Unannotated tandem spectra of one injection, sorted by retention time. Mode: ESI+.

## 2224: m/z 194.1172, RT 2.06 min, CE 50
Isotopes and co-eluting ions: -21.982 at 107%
48.228 (14), 51.645 (13), 58.065 (29), 77.362 (14), 84.202 (15), 97.825 (14), 135.044 (100), 155.250 (16), 194.118 (45)

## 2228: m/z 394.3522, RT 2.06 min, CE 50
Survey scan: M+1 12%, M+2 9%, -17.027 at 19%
83.199 (48), 84.510 (54), 89.060 (69), 94.558 (60), 116.902 (59), 228.435 (69), 305.535 (55), 394.347 (100)

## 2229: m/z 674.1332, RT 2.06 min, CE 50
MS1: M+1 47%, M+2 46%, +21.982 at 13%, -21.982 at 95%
140.088 (14), 150.070 (16), 172.204 (19), 181.824 (16), 219.016 (14), 497.144 (47), 498.146 (76), 521.141 (33), 557.164 (84), 586.880 (16), 593.157 (16), 594.173 (23), 616.072 (18), 616.177 (100)

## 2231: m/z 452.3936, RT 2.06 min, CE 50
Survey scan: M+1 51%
56.430 (59), 87.783 (62), 89.060 (100), 94.789 (53), 131.347 (49)

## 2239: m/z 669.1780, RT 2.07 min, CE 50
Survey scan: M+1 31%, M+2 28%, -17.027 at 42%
141.154 (24), 145.908 (24), 436.378 (24), 497.141 (33), 498.144 (53), 557.164 (75), 616.178 (100)

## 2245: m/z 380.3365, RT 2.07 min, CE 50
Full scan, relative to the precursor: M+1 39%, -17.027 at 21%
71.195 (100), 73.117 (98), 73.514 (85), 95.598 (88), 155.710 (100), 341.188 (94)

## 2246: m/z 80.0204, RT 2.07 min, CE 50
42.034 (30), 62.010 (42), 62.014 (68), 63.998 (67), 64.997 (35), 65.001 (70), 80.020 (100)

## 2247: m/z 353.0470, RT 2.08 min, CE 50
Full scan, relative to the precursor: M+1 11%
52.942 (12), 86.911 (12), 271.075 (57), 299.872 (12), 353.047 (100)

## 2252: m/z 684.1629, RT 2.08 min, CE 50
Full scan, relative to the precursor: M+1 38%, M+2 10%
207.206 (5), 428.049 (6), 497.142 (9), 498.151 (18), 521.139 (100), 550.177 (11), 562.169 (9), 579.144 (16), 593.165 (6), 594.169 (71), 612.174 (25), 638.159 (23), 656.163 (27)

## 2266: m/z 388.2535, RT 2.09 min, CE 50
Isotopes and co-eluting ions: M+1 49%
52.671 (74), 53.091 (71), 56.207 (80), 66.002 (82), 81.567 (88), 85.545 (75), 86.594 (100), 101.272 (82), 116.106 (70), 263.066 (89)

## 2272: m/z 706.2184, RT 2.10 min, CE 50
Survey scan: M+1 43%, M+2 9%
235.051 (66), 345.048 (58), 499.151 (63), 558.170 (100), 617.184 (78)

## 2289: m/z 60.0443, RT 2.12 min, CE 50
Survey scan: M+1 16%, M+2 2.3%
42.034 (1), 43.018 (37), 60.044 (100)

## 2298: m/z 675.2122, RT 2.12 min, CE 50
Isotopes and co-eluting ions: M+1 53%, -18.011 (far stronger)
86.616 (52), 87.802 (53), 133.195 (58), 499.152 (79), 558.166 (78), 617.179 (100)

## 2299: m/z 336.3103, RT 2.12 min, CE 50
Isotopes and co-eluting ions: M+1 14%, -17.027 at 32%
58.453 (79), 73.637 (100), 99.400 (87), 174.623 (78), 220.216 (82), 273.627 (86)

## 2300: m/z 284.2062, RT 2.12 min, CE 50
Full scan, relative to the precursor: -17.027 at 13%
51.885 (88), 56.963 (100), 68.739 (87), 90.417 (93), 115.049 (91), 171.583 (87)

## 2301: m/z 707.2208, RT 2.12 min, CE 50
122.955 (64), 558.168 (74), 617.176 (100)

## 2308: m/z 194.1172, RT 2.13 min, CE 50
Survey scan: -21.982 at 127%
58.065 (26), 77.922 (14), 107.048 (17), 135.044 (100), 194.118 (56)

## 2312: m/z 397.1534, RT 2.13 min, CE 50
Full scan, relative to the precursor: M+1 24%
99.932 (82), 164.893 (81), 182.076 (75), 189.928 (87), 209.198 (81), 217.969 (93), 234.136 (100), 303.875 (79), 330.280 (89)

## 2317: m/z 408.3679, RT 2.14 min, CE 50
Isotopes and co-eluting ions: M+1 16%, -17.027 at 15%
51.558 (90), 56.468 (98), 57.358 (89), 70.733 (87), 71.712 (84), 73.909 (97), 78.555 (100), 94.517 (99), 97.100 (93), 197.734 (85), 228.423 (93), 265.931 (94)

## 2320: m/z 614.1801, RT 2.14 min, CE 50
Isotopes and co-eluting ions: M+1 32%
465.101 (2), 466.105 (5), 467.115 (2), 468.118 (1), 469.129 (1), 479.118 (2), 480.122 (7), 481.131 (12), 482.140 (2), 494.137 (2), 495.147 (40), 496.154 (64), 555.167 (66), 614.180 (100)

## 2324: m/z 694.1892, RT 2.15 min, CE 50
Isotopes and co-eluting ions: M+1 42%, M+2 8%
95.005 (6), 447.517 (6), 483.128 (16), 497.140 (47), 498.150 (66), 557.164 (77), 616.174 (100)

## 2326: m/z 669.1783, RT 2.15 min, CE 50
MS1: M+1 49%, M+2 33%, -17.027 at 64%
271.822 (26), 497.144 (40), 498.151 (69), 557.166 (100), 616.177 (97)

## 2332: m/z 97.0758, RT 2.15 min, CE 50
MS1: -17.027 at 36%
64.208 (6), 97.076 (100)

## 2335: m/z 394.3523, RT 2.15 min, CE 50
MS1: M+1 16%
54.043 (54), 67.030 (65), 74.072 (53), 134.096 (66), 394.350 (100)

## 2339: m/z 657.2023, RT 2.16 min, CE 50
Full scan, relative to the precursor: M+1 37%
89.170 (87), 114.188 (80), 498.148 (91), 616.179 (100)

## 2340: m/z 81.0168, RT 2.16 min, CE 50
54.034 (3), 63.006 (9), 65.993 (16), 81.017 (100)

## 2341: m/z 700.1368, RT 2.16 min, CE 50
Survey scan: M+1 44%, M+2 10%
78.179 (85), 86.522 (85), 91.267 (77), 121.655 (78), 240.385 (100), 415.016 (95)

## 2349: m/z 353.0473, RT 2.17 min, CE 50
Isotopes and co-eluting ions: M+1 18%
73.649 (21), 74.228 (19), 79.690 (23), 271.076 (41), 353.047 (100)

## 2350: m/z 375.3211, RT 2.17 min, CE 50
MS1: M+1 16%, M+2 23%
54.929 (97), 106.934 (100), 171.845 (89), 174.053 (97)

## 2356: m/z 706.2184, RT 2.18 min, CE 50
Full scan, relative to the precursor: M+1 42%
448.052 (67), 606.820 (74), 617.175 (100), 679.079 (65)

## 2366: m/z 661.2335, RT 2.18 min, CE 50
114.099 (30), 164.109 (31), 481.110 (30), 483.127 (45), 485.142 (49), 497.145 (74), 498.151 (100), 499.152 (51), 544.156 (78), 557.166 (73), 558.167 (61), 615.164 (43), 616.183 (60), 617.180 (65)

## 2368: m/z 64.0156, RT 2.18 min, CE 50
42.359 (94), 54.916 (100)

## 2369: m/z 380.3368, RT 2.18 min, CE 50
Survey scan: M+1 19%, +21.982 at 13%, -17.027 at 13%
71.242 (89), 79.305 (96), 100.193 (100)

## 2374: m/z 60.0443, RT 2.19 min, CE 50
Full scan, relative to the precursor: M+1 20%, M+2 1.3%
42.034 (1), 43.018 (36), 60.044 (100)

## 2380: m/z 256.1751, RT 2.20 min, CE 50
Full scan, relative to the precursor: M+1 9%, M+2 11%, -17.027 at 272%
78.147 (100)

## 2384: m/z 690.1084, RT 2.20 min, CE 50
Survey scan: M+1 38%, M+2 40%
73.921 (20), 372.107 (22), 497.142 (38), 498.150 (58), 557.162 (94), 616.172 (100)

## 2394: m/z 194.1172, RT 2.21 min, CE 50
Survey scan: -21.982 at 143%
58.065 (36), 107.049 (25), 135.044 (100), 194.117 (57)

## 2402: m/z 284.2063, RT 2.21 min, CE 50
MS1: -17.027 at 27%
57.732 (77), 63.755 (100), 70.717 (97), 72.940 (90)

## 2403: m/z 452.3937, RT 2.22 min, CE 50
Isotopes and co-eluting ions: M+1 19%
54.933 (81), 71.074 (80), 87.687 (79), 88.493 (100), 89.060 (74), 91.714 (72), 266.426 (81)

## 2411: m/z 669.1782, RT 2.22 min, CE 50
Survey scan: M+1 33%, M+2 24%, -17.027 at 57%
74.933 (28), 232.787 (31), 497.144 (38), 498.147 (44), 616.178 (100)

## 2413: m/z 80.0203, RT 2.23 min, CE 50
62.014 (52), 62.932 (27), 63.998 (59), 64.997 (34), 65.001 (58), 80.020 (100)

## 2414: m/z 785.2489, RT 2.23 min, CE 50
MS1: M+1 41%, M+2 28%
169.040 (9), 241.944 (11), 386.769 (9), 497.144 (34), 498.150 (72), 557.164 (92), 616.173 (100)

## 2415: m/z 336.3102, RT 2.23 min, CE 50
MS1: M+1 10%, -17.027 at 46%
52.357 (53), 56.184 (56), 58.791 (61), 74.413 (56), 109.264 (59), 109.356 (64), 126.426 (60), 195.652 (61), 228.419 (100), 238.002 (59), 321.590 (60)

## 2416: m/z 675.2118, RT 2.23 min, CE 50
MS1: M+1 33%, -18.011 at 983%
177.800 (39), 498.150 (43), 499.146 (51), 558.173 (59), 617.181 (100)

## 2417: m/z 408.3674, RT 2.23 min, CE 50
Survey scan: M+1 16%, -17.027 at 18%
61.539 (85), 65.352 (80), 76.145 (80), 94.573 (73), 118.618 (75), 150.095 (82), 206.171 (100), 228.428 (74), 380.866 (80)

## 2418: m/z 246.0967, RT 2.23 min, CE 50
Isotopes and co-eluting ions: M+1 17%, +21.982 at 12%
60.375 (51), 62.504 (46), 97.065 (100), 180.766 (52)

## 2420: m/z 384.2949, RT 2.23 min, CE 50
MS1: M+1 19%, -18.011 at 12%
59.049 (100), 62.365 (93), 314.591 (94)

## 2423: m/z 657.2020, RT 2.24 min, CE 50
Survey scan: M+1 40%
85.847 (84), 86.317 (84), 97.068 (83), 132.660 (100), 636.839 (99)

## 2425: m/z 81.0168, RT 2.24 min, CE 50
42.995 (3), 63.007 (12), 64.014 (4), 65.994 (26), 81.017 (100)

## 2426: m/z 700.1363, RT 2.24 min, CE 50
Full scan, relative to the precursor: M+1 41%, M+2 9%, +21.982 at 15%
74.690 (77), 76.390 (87), 91.607 (80), 289.558 (90), 474.718 (83), 527.459 (82), 550.917 (100)

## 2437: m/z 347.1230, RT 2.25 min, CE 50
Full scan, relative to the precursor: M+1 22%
93.048 (85), 197.139 (91), 226.088 (100), 277.231 (88)

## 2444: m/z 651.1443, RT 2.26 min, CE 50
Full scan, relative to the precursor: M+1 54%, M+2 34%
242.842 (8), 394.315 (8), 482.118 (35), 483.125 (59), 496.135 (12), 497.140 (53), 498.149 (54), 541.130 (30), 542.139 (33), 555.152 (10), 556.154 (11), 557.161 (56), 592.134 (14), 615.165 (100), 616.176 (18), 651.146 (22)

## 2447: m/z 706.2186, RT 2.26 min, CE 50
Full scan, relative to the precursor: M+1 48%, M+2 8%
186.057 (32), 190.872 (35), 214.258 (35), 283.800 (32), 497.142 (50), 498.149 (99), 557.162 (71), 616.172 (100)

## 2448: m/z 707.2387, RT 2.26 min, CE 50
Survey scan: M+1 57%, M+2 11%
227.078 (66), 498.148 (63), 558.169 (100), 617.175 (94)

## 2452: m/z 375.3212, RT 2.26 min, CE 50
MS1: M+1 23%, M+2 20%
56.071 (82), 64.887 (100), 83.932 (93), 331.656 (90), 355.821 (94), 361.814 (93)

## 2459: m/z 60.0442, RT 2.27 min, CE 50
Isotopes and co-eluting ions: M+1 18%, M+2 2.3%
42.034 (1), 43.018 (36), 60.044 (100)

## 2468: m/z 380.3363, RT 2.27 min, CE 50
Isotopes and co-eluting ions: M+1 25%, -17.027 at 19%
68.020 (86), 75.929 (81), 141.994 (100), 314.777 (83)

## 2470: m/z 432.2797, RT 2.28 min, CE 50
74.583 (81), 89.032 (77), 134.107 (77), 228.417 (100), 235.034 (89), 267.653 (83)

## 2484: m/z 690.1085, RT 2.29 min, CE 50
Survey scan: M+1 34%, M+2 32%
212.208 (26), 497.146 (67), 498.150 (100), 557.167 (90), 616.175 (98)

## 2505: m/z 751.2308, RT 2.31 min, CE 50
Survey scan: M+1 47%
233.155 (23), 368.449 (21), 497.142 (59), 498.148 (66), 500.557 (23), 557.164 (79), 616.176 (100)

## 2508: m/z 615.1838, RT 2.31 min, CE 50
75.979 (2), 466.102 (3), 467.106 (6), 469.128 (3), 480.118 (3), 481.126 (8), 482.130 (9), 483.129 (4), 495.143 (8), 496.150 (46), 497.156 (71), 498.150 (15), 555.161 (6), 556.170 (66), 557.162 (17), 615.182 (100)

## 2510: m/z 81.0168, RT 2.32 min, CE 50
49.230 (3), 63.006 (11), 65.993 (19), 81.017 (100)

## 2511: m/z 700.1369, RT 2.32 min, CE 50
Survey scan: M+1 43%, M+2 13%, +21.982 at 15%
141.328 (76), 280.731 (64), 617.184 (100)

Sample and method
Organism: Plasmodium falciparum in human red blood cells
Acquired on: Thermo Orbitrap Exploris 240
Time: 12 h
Material: red blood cells
Strain: PfD7-GFP
Dose: 41 µM
Health: infected
This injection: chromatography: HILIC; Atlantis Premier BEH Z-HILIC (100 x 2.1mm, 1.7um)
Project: A Metabolite-Based Resistance Mechanism Against Malaria
